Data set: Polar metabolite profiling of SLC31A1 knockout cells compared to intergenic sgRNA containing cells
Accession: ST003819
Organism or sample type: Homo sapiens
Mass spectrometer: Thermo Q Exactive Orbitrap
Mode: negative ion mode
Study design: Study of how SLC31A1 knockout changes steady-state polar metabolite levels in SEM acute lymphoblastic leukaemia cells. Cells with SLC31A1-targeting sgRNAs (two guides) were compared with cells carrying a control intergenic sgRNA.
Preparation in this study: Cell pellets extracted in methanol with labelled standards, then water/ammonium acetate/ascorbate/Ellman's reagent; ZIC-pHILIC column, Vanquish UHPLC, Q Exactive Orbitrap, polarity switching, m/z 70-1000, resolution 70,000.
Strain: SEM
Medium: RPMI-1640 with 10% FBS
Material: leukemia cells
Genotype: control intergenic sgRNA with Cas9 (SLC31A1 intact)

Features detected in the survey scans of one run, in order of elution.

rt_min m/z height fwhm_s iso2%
7.93 102.020 3.0e5 30 -
7.93 237.124 2.8e5 30 -
7.93 205.035 2.6e5 24 -
7.93 439.032 2.4e5 7 -
7.93 277.943 2.3e5 18 -
7.95 323.062 2.1e6 20 -
7.95 319.067 1.8e6 20 39
7.95 293.068 1.5e6 14 -
7.95 171.030 1.3e6 25 -
7.95 331.067 1.2e6 23 -
7.95 247.046 1.2e6 17 -
7.95 391.080 1.2e6 10 -
7.95 322.059 1.1e6 16 -
7.95 416.064 9.9e5 8 -
7.95 317.052 7.7e5 15 -
7.95 111.009 6.8e5 16 -
7.95 221.030 6.8e5 16 -
7.95 230.067 6.8e5 15 -
7.95 406.080 6.1e5 16 -
7.95 363.057 4.3e5 24 -
7.95 387.057 3.7e5 21 -
7.95 294.009 3.3e5 15 -
7.95 139.004 3.2e5 20 -
7.95 566.967 3.1e5 10 -
7.95 244.046 2.9e5 17 -
7.95 140.035 2.9e5 28 -
7.95 376.069 2.8e5 13 -
7.95 394.986 2.6e5 12 -
7.95 214.036 2.6e5 18 -
7.95 495.128 2.4e5 8 -
7.95 423.035 2.4e5 10 -
7.95 135.971 2.4e5 25 -
7.95 261.025 2.3e5 17 -
7.95 220.046 2.1e5 8 -
7.95 413.053 2.1e5 9 -
7.95 401.073 2.0e5 15 -
7.97 261.061 1.7e6 15 -
7.97 106.996 1.0e6 33 -
7.97 289.056 9.6e5 21 -
7.97 348.075 6.5e5 15 -
7.97 167.994 5.6e5 9 -
7.97 175.025 5.0e5 22 -
7.97 375.057 4.9e5 15 -
7.97 393.068 4.8e5 14 -
7.97 415.069 4.3e5 10 -
7.97 259.062 4.3e5 15 -
7.97 377.073 4.1e5 29 -
7.97 198.021 3.7e5 14 -
7.97 494.095 3.6e5 13 -
7.97 387.105 3.4e5 13 -
7.97 276.072 3.3e5 17 -
7.97 394.992 3.3e5 15 -
7.97 174.041 3.3e5 17 -
7.97 406.067 3.3e5 45 -
7.97 257.030 3.2e5 23 -
7.97 371.062 2.7e5 17 -
7.97 159.030 2.6e5 26 -
7.97 258.062 2.6e5 31 -
7.97 168.030 2.6e5 22 -
7.97 146.046 2.3e5 16 -
7.97 347.079 2.2e5 15 -
7.99 131.018 1.5e6 23 -
7.99 407.064 1.1e6 28 -
7.99 262.057 9.0e5 14 -
7.99 625.951 7.5e5 15 -
7.99 331.048 6.0e5 14 -
7.99 414.049 5.8e5 10 -
7.99 404.064 5.3e5 21 -
7.99 333.083 5.2e5 29 -
7.99 492.080 4.1e5 12 -
7.99 392.100 4.1e5 10 -
7.99 449.074 3.6e5 20 -
7.99 170.046 3.2e5 16 -
7.99 197.979 2.8e5 8 -
7.99 388.069 2.5e5 16 -
7.99 331.059 2.4e5 16 -
7.99 462.070 2.4e5 14 -
7.99 142.015 2.3e5 15 -
7.99 405.059 2.2e5 7 -
7.99 379.978 2.1e5 18 -
7.99 263.077 2.0e5 23 -
7.99 158.046 1.9e5 13 -
7.99 130.011 1.7e5 8 -
8.01 381.079 1.9e6 18 -
8.01 359.062 1.5e6 16 -
8.01 229.976 1.3e6 16 -
8.01 170.010 1.3e6 12 -
8.01 203.020 3.4e5 14 -
8.01 194.993 3.1e5 13 -
8.01 195.030 2.6e5 17 -
8.01 373.078 2.3e5 15 -
8.01 392.064 2.2e5 13 -
8.01 290.088 2.2e5 18 -
8.01 397.099 2.1e5 14 -
8.01 142.051 1.9e5 20 -
8.01 330.052 1.9e5 7 -
8.01 125.002 1.9e5 13 -
8.01 232.046 1.8e5 15 -
8.01 136.994 1.8e5 24 -
8.03 309.083 2.1e6 15 -
8.03 197.009 9.5e5 16 -
8.03 304.073 8.9e5 8 -
8.03 426.937 7.4e5 25 -
8.03 173.046 6.8e5 14 -
8.03 278.069 5.8e5 7 -
8.03 160.025 5.3e5 29 -
8.03 403.088 5.2e5 15 -
8.03 399.090 5.1e5 16 -
8.03 378.085 5.0e5 9 -
8.03 329.052 4.7e5 23 -
8.03 405.085 4.5e5 18 -
8.03 216.051 4.2e5 26 -
8.03 389.063 3.8e5 6 -
8.03 438.106 3.7e5 12 -
8.03 245.971 3.6e5 15 -
8.03 276.053 3.4e5 18 -
8.03 318.083 3.3e5 21 -
8.03 250.002 3.3e5 13 -
8.03 218.067 3.3e5 17 -
8.03 226.036 3.2e5 8 -
8.03 185.987 2.9e5 17 -
8.03 181.014 2.8e5 15 -
8.03 270.062 2.7e5 29 -
8.03 108.004 2.6e5 26 -
8.03 341.052 2.4e5 20 -
8.03 328.068 2.3e5 15 -
8.03 453.105 2.2e5 9 -
8.03 183.013 2.2e5 12 -
8.03 445.079 2.1e5 9 -
8.03 422.074 1.9e5 15 -
8.03 304.085 1.9e5 9 -
8.03 290.051 1.7e5 15 -
8.05 379.088 2.4e6 15 -
8.05 275.041 1.1e6 20 -
8.05 110.025 9.2e5 30 -
8.05 86.025 8.3e5 24 -
8.05 249.061 7.9e5 21 -
8.05 351.074 7.4e5 12 -
8.05 245.030 6.7e5 24 -
8.05 126.020 6.6e5 24 -
8.05 191.056 6.2e5 9 -
8.05 347.062 6.2e5 22 -
8.05 350.081 5.6e5 18 -
8.05 303.036 5.4e5 24 -
8.05 423.095 5.2e5 14 -
8.05 390.086 5.2e5 12 -
8.05 143.035 5.0e5 16 -
8.05 155.018 3.9e5 24 -
8.05 132.019 3.8e5 21 -
8.05 349.059 3.8e5 18 -
8.05 197.977 3.5e5 24 -
8.05 274.057 3.1e5 29 -
8.05 122.991 3.0e5 30 -
8.05 433.099 2.8e5 22 -
8.05 314.088 2.8e5 20 -
8.05 594.092 2.7e5 17 -
8.05 358.047 2.6e5 9 -
8.05 157.014 2.3e5 23 -
8.05 403.556 2.0e5 8 -
8.05 240.051 2.0e5 13 -
8.05 330.083 1.9e5 14 -
8.07 389.074 1.2e6 17 -
8.07 185.969 1.2e6 14 -
8.07 363.074 1.1e6 10 -
8.07 359.079 1.1e6 9 -
8.07 138.968 7.5e5 12 -
8.07 308.079 7.0e5 9 -
8.07 259.046 5.6e5 32 -
8.07 463.089 5.3e5 20 -
8.07 327.020 5.0e5 9 -
8.07 312.001 5.0e5 15 -
8.07 422.111 4.8e5 6 -
8.07 409.080 4.2e5 9 -
8.07 243.051 4.2e5 16 -
8.07 98.025 4.0e5 29 -
8.07 798.968 3.7e5 8 -
8.07 272.041 3.7e5 16 -
8.07 689.027 3.6e5 15 -
8.07 298.057 3.6e5 17 -
8.07 391.069 3.5e5 24 -
8.07 465.104 3.4e5 12 -
8.07 248.973 3.2e5 29 -
8.07 241.035 2.7e5 7 -
8.07 249.029 2.4e5 7 -
8.07 339.037 2.4e5 12 -
8.07 127.040 2.2e5 26 -
8.07 185.046 2.1e5 20 -
8.07 421.019 1.8e5 12 -
8.07 357.046 1.8e5 18 -
8.07 358.081 1.7e5 12 -
8.07 132.030 1.7e5 8 -
8.09 336.075 2.4e6 10 -
8.09 333.063 2.1e6 8 -
8.09 283.013 2.0e6 10 -
8.09 359.043 1.1e6 10 -
8.09 361.058 9.7e5 10 -
8.09 290.069 9.7e5 8 -
8.09 113.024 7.4e5 22 -
8.09 435.095 7.1e5 12 -
8.09 421.091 7.1e5 8 -
8.09 367.069 6.9e5 8 -
8.09 223.046 6.9e5 23 -
8.09 360.990 6.1e5 10 -
8.09 141.019 5.4e5 23 -
8.09 302.052 4.4e5 14 -
8.09 262.074 4.2e5 9 -
8.09 197.996 3.6e5 24 -
8.09 361.069 3.4e5 12 -
8.09 424.973 3.1e5 15 -
8.09 318.064 3.0e5 22 -
8.09 316.981 2.8e5 7 -
8.09 436.078 2.7e5 8 -
8.09 408.067 2.5e5 14 -
8.09 313.057 2.5e5 23 -
8.09 362.078 2.5e5 15 -
8.09 307.083 2.4e5 6 -
8.09 122.025 2.3e5 17 -
8.09 136.040 1.9e5 14 -
8.09 124.040 1.9e5 20 -
8.09 171.041 1.9e5 12 -
8.09 467.085 1.9e5 14 -
8.09 523.111 1.8e5 10 -
8.09 161.046 1.7e5 6 -
8.11 295.067 1.4e6 12 -
8.11 437.074 1.1e6 10 -
8.11 352.069 8.7e5 9 -
8.11 82.030 7.8e5 29 -
8.11 273.062 6.7e5 17 -
8.11 350.054 5.3e5 10 -
8.11 357.030 4.0e5 7 -
8.11 420.095 3.0e5 7 -
8.11 261.073 2.8e5 15 -
8.11 380.064 2.7e5 6 -
8.11 375.074 2.6e5 25 -
8.11 139.040 2.5e5 16 -
8.11 401.040 2.1e5 6 -
8.13 362.054 2.0e6 14 -
8.13 379.069 1.2e6 9 -
8.13 391.001 1.0e6 8 -
8.13 239.004 8.7e5 10 -
8.13 230.048 6.6e5 7 -
8.13 161.026 4.6e5 9 -
8.13 493.100 4.2e5 15 -
8.13 345.064 3.7e5 22 -
8.13 421.079 3.3e5 20 -
8.13 272.054 3.3e5 16 -
8.13 486.055 3.1e5 5 -
8.13 387.038 3.1e5 12 -
8.13 246.062 3.0e5 26 -
8.13 453.117 3.0e5 6 -
8.13 378.073 3.0e5 9 -
8.13 808.123 2.9e5 9 -
8.13 164.989 2.8e5 13 -
8.13 395.064 2.7e5 10 -
8.13 201.982 2.2e5 8 -
8.13 238.007 2.1e5 7 -
8.13 332.071 1.8e5 24 -
8.14 219.175 1.8e6 98 -
8.14 183.030 7.5e5 15 -
8.14 465.069 4.1e5 15 -
8.14 287.052 4.1e5 15 -
8.14 400.056 3.9e5 7 -
8.14 348.055 3.1e5 5 -
8.14 304.067 2.9e5 7 -
8.14 434.098 2.2e5 10 -
8.14 283.067 2.1e5 10 -
8.16 125.024 1.1e6 20 -
8.16 135.026 1.1e6 7 -
8.16 393.084 9.1e5 13 -
8.16 153.019 5.6e5 21 -
8.16 328.013 4.7e5 9 -
8.16 349.014 3.7e5 10 -
8.16 376.050 3.3e5 8 -
8.16 332.043 3.1e5 11 -
8.16 151.994 2.7e5 33 -
8.16 176.986 2.4e5 8 -
8.16 521.095 2.0e5 9 -
8.16 259.978 1.7e5 7 -
8.18 276.041 2.2e6 14 -
8.18 235.046 1.3e6 15 -
8.18 344.078 8.8e5 8 -
8.18 432.107 7.1e5 6 -
8.18 224.020 5.8e5 11 -
8.18 236.078 3.5e5 18 -
8.18 315.064 3.3e5 9 -
8.18 123.009 3.2e5 30 -
8.18 245.078 3.0e5 9 -
8.18 180.030 2.7e5 9 -
8.18 385.025 2.5e5 8 -
8.18 232.051 2.4e5 14 -
8.18 373.059 2.1e5 14 -
8.20 311.008 4.9e5 14 -
8.20 435.059 3.6e5 7 -
8.20 249.025 2.4e5 29 -
8.20 310.056 2.0e5 9 -
8.20 232.046 1.7e5 6 -
8.22 372.073 9.1e5 7 -
8.22 81.046 5.5e5 25 -
8.22 305.024 3.8e5 9 -
8.22 411.096 3.7e5 7 -
8.22 164.038 1.8e5 6 -
8.24 157.062 1.0e6 9 -
8.24 121.041 5.3e5 9 -
8.24 365.053 3.7e5 14 -
8.26 291.053 2.4e6 9 -
8.26 219.051 2.0e6 13 -
8.26 153.031 1.7e6 25 -
8.26 109.041 1.2e6 10 -
8.26 403.111 7.7e5 8 -
8.26 71.014 6.9e5 11 -
8.26 290.057 4.8e5 9 -
8.26 202.049 4.0e5 7 -
8.26 231.032 3.2e5 7 -
8.26 553.061 2.9e5 6 -
8.26 195.051 2.9e5 5 -
8.26 425.093 2.6e5 5 -
8.28 446.990 2.3e6 8 -
8.28 76.970 8.6e5 85 -
8.28 375.085 8.1e5 6 -
8.28 387.066 5.9e5 8 -
8.28 183.041 3.4e5 10 -
8.28 187.042 2.5e5 7 -
8.28 83.762 1.9e5 6 -
8.30 293.069 1.1e6 9 -
8.30 353.053 6.9e5 8 -
8.30 449.006 5.8e5 7 -
8.30 101.003 4.8e5 11 -
8.32 351.003 9.3e5 9 -
8.32 203.056 5.8e5 9 -
8.32 203.037 5.0e5 17 -
8.34 418.995 2.2e6 14 -
8.34 349.039 1.9e6 10 -
8.34 517.050 1.3e6 9 -
8.34 211.001 6.7e5 3 -
8.34 367.100 4.6e5 6 -
8.37 331.088 1.5e6 9 -
8.39 135.040 2.3e6 11 -
8.39 321.045 1.7e6 14 -
8.39 351.055 1.2e6 10 -
8.39 83.014 1.1e6 10 -
8.39 337.088 6.8e5 7 -
8.41 145.014 2.1e6 30 -
8.41 163.081 1.2e6 15 -
8.41 279.180 6.7e5 14 -
8.41 86.000 4.0e5 8 -
8.43 301.077 1.1e6 9 -
8.43 72.993 7.6e5 10 -
8.43 165.099 7.4e5 9 -
8.45 99.008 1.2e6 9 -
8.45 278.928 1.0e6 15 -
8.45 185.009 1.0e6 18 -
8.47 176.986 1.2e6 10 -
8.49 101.005 1.4e6 14 -
8.49 72.993 7.7e5 5 -
8.49 316.991 6.6e5 7 -
8.49 218.023 4.7e5 8 -
8.49 194.997 4.1e5 7 -
8.51 106.023 5.8e5 9 -
8.53 118.015 1.8e6 9 -
8.53 133.014 1.2e6 19 -
8.53 351.093 8.4e5 14 -
8.55 320.998 1.5e6 11 -
8.55 218.067 5.3e5 6 -
8.55 292.087 4.4e5 8 -
8.57 148.994 6.7e5 145 -
8.57 110.025 3.8e5 16 -
8.57 351.003 3.6e5 15 -
8.58 132.868 1.3e6 20 -
8.58 134.865 8.7e5 18 -
8.58 299.041 4.7e5 15 -
8.58 205.035 3.9e5 15 -
8.58 428.029 3.7e5 9 -
8.58 170.994 3.4e5 9 -
8.60 244.046 1.9e6 13 -
8.60 213.982 1.4e6 128 -
8.60 248.046 1.4e6 15 45
8.60 202.036 1.0e6 13 -
8.60 171.030 5.1e5 28 -
8.60 359.062 2.9e5 11 -
8.60 322.078 2.9e5 30 -
8.60 288.073 2.0e5 25 -
8.62 369.013 1.3e6 14 -
8.62 189.052 1.1e6 13 -
8.62 217.083 1.1e6 10 -
8.62 192.051 9.2e5 13 -
8.62 309.054 5.9e5 9 -
8.62 239.003 5.9e5 21 -
8.62 160.842 5.3e5 13 -
8.62 139.040 5.2e5 15 -
8.62 136.863 5.0e5 17 -
8.62 262.062 4.2e5 10 -
8.62 152.996 3.7e5 13 -
8.62 246.057 2.5e5 11 -
8.62 276.041 2.5e5 8 -
8.62 185.029 2.0e5 10 -
8.64 207.051 2.2e6 19 -
8.64 309.082 1.5e6 11 -
8.64 331.067 9.1e5 13 -
8.64 253.056 6.9e5 10 -
8.64 185.004 5.2e5 13 -
